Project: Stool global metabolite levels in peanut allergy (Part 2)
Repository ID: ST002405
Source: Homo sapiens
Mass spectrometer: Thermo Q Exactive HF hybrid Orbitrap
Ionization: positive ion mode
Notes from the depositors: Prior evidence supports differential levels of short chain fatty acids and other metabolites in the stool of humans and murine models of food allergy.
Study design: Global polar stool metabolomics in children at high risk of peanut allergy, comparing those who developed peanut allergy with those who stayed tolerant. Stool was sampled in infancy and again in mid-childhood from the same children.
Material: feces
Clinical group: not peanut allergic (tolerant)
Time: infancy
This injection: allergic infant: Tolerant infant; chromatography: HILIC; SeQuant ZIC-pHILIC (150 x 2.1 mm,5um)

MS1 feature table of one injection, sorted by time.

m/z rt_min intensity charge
227.1227 5.22 1.5e5 -
312.1548 5.22 1.4e5 -
502.2865 5.22 1.2e5 -
101.0717 5.22 1.2e5 -
531.2685 5.24 6.4e5 1
509.2816 5.24 3.3e5 1
308.1707 5.24 3.1e5 -
182.0485 5.24 2.8e5 -
377.1942 5.24 1.7e5 -
228.1347 5.24 1.3e5 -
236.0920 5.24 1.2e5 -
255.2198 5.26 6.1e5 1
288.1564 5.26 5.4e5 -
116.0940 5.26 3.6e5 -
242.1020 5.26 1.9e5 -
304.1854 5.26 1.9e5 -
258.1246 5.26 1.8e5 -
197.0384 5.26 1.6e5 -
189.1236 5.26 1.3e5 -
290.2125 5.26 1.3e5 -
274.1757 5.26 1.2e5 -
258.1336 5.26 1.2e5 -
213.1066 5.29 5.5e5 -
308.1730 5.29 2.7e5 -
252.1170 5.29 2.3e5 -
116.0489 5.29 1.7e5 -
238.1859 5.29 1.7e5 -
130.0864 5.29 1.6e5 -
475.2211 5.29 1.5e5 -
274.1407 5.31 4.5e5 -
388.1885 5.31 2.1e5 1
273.1436 5.31 1.6e5 -
487.2901 5.31 1.6e5 -
511.2396 5.31 1.5e5 -
239.1020 5.31 1.5e5 -
220.1184 5.31 1.4e5 -
187.0808 5.34 5.3e5 -
192.0692 5.34 3.4e5 -
132.1023 5.34 2.8e5 -
151.0618 5.34 2.3e5 -
239.1158 5.34 2.2e5 -
298.1271 5.34 2.2e5 -
180.0659 5.34 1.6e5 -
86.0972 5.34 1.6e5 -
342.1639 5.34 1.5e5 -
263.1025 5.34 1.3e5 -
138.0551 5.34 1.2e5 -
252.1092 5.36 3.7e5 -
198.0768 5.36 1.7e5 -
124.0643 5.36 1.6e5 -
234.1713 5.36 1.4e5 -
250.1116 5.36 1.4e5 -
257.1004 5.38 4.5e5 -
288.6651 5.38 3.7e5 2
182.0487 5.38 3.4e5 -
210.0952 5.38 2.8e5 -
522.2477 5.38 2.7e5 1
326.2089 5.38 2.3e5 -
253.1175 5.38 2.1e5 -
98.0608 5.38 1.7e5 -
574.3098 5.38 1.4e5 -
354.2837 5.38 1.3e5 -
196.1166 5.38 1.3e5 -
589.3067 5.38 1.3e5 -
172.5587 5.38 1.2e5 -
172.0972 5.40 3.7e5 -
215.0490 5.40 3.0e5 -
240.1239 5.40 2.7e5 -
234.1701 5.40 2.5e5 -
166.0867 5.40 1.9e5 -
126.0555 5.40 1.8e5 -
278.1610 5.40 1.7e5 -
279.1470 5.40 1.6e5 -
183.0769 5.40 1.6e5 -
213.0990 5.40 1.5e5 -
280.1604 5.40 1.4e5 -
312.1566 5.40 1.4e5 -
371.1910 5.40 1.2e5 -
180.1022 5.40 1.2e5 -
206.0929 5.43 6.9e5 1
324.1538 5.43 4.4e5 1
377.1902 5.43 2.6e5 -
257.1506 5.43 2.3e5 -
475.2167 5.43 2.2e5 -
361.1734 5.43 1.7e5 -
260.1477 5.43 1.5e5 -
256.1191 5.43 1.3e5 -
259.1289 5.43 1.2e5 -
214.0913 5.43 1.2e5 -
318.0967 5.43 1.1e5 -
242.1131 5.45 5.3e5 1
241.1180 5.45 4.8e5 -
226.0717 5.45 3.3e5 -
215.1390 5.45 3.2e5 -
124.0645 5.45 2.5e5 -
488.2579 5.45 2.4e5 -
124.0151 5.45 2.3e5 -
279.6581 5.45 2.2e5 -
246.0988 5.45 2.0e5 -
90.0556 5.45 1.9e5 -
70.0660 5.45 1.9e5 -
243.1330 5.45 1.7e5 -
167.0819 5.45 1.7e5 -
204.1234 5.45 1.6e5 -
138.0554 5.45 1.6e5 -
250.1101 5.45 1.5e5 -
146.0605 5.45 1.5e5 -
198.0761 5.45 1.4e5 -
216.1232 5.45 1.3e5 -
247.1292 5.45 1.2e5 -
158.0816 5.47 7.1e5 -
242.1138 5.47 5.5e5 1
326.2057 5.47 2.6e5 1
184.0974 5.47 2.6e5 -
88.0763 5.47 2.5e5 -
224.0920 5.47 2.1e5 -
213.1234 5.47 2.1e5 -
132.1026 5.47 2.0e5 -
206.0820 5.47 1.8e5 -
559.3016 5.47 1.7e5 -
258.0964 5.47 1.5e5 -
214.0534 5.47 1.4e5 -
145.1340 5.47 1.3e5 -
156.0657 5.47 1.3e5 -
134.0817 5.47 1.3e5 -
290.1692 5.47 1.2e5 -
288.6624 5.50 3.7e5 -
472.2464 5.50 2.9e5 -
230.1021 5.50 2.3e5 -
298.1299 5.50 2.2e5 -
206.0811 5.50 2.1e5 -
139.0183 5.50 2.0e5 -
146.9807 5.50 1.9e5 -
328.1485 5.50 1.8e5 -
195.0764 5.50 1.7e5 -
376.1405 5.50 1.5e5 -
174.1132 5.50 1.4e5 -
481.2430 5.50 1.4e5 -
262.1287 5.50 1.3e5 -
155.0819 5.50 1.3e5 -
279.1357 5.50 1.2e5 -
168.0659 5.52 6.2e5 -
171.1132 5.52 3.4e5 -
204.0869 5.52 3.4e5 -
142.0868 5.52 2.4e5 -
234.1338 5.52 2.3e5 -
124.0143 5.52 2.2e5 -
328.1520 5.52 1.9e5 -
182.0817 5.52 1.9e5 -
230.1582 5.52 1.9e5 -
213.0990 5.52 1.8e5 -
204.1431 5.52 1.8e5 -
213.1243 5.52 1.8e5 -
325.1377 5.52 1.6e5 -
273.1456 5.52 1.6e5 -
217.1185 5.52 1.4e5 -
361.1694 5.52 1.4e5 -
377.1936 5.52 1.3e5 -
377.1437 5.52 1.2e5 -
221.0959 5.55 4.7e5 -
461.2117 5.55 3.3e5 1
472.2428 5.55 3.0e5 1
226.0721 5.55 2.2e5 -
217.0643 5.55 1.6e5 -
429.2366 5.55 1.5e5 -
207.5616 5.55 1.4e5 -
239.1037 5.55 1.3e5 -
112.0398 5.55 1.3e5 -
191.1108 5.55 1.2e5 -
260.1498 5.55 1.2e5 -
221.1037 5.55 1.2e5 -
192.0658 5.58 6.3e5 -
210.0957 5.58 4.2e5 -
224.0594 5.58 3.3e5 -
133.0975 5.58 2.1e5 -
125.0713 5.58 2.1e5 -
223.1084 5.58 1.7e5 -
231.0980 5.58 1.6e5 -
243.1349 5.58 1.4e5 -
184.0973 5.58 1.4e5 -
376.1443 5.58 1.3e5 -
208.1005 5.58 1.2e5 -
130.0868 5.60 3.3e5 -
481.2393 5.60 2.5e5 -
224.0926 5.60 2.2e5 -
358.1953 5.60 2.1e5 -
429.2320 5.60 2.0e5 -
503.2256 5.60 1.5e5 -
459.2483 5.60 1.4e5 -
225.1243 5.60 1.2e5 -
256.1301 5.62 3.7e5 -
202.1807 5.62 3.1e5 -
461.2176 5.62 3.0e5 1
503.2189 5.62 2.1e5 -
325.1409 5.62 1.9e5 -
438.1964 5.62 1.7e5 -
165.0661 5.62 1.5e5 -
217.0651 5.62 1.4e5 -
104.0712 5.64 4.0e5 -
202.1078 5.64 3.6e5 -
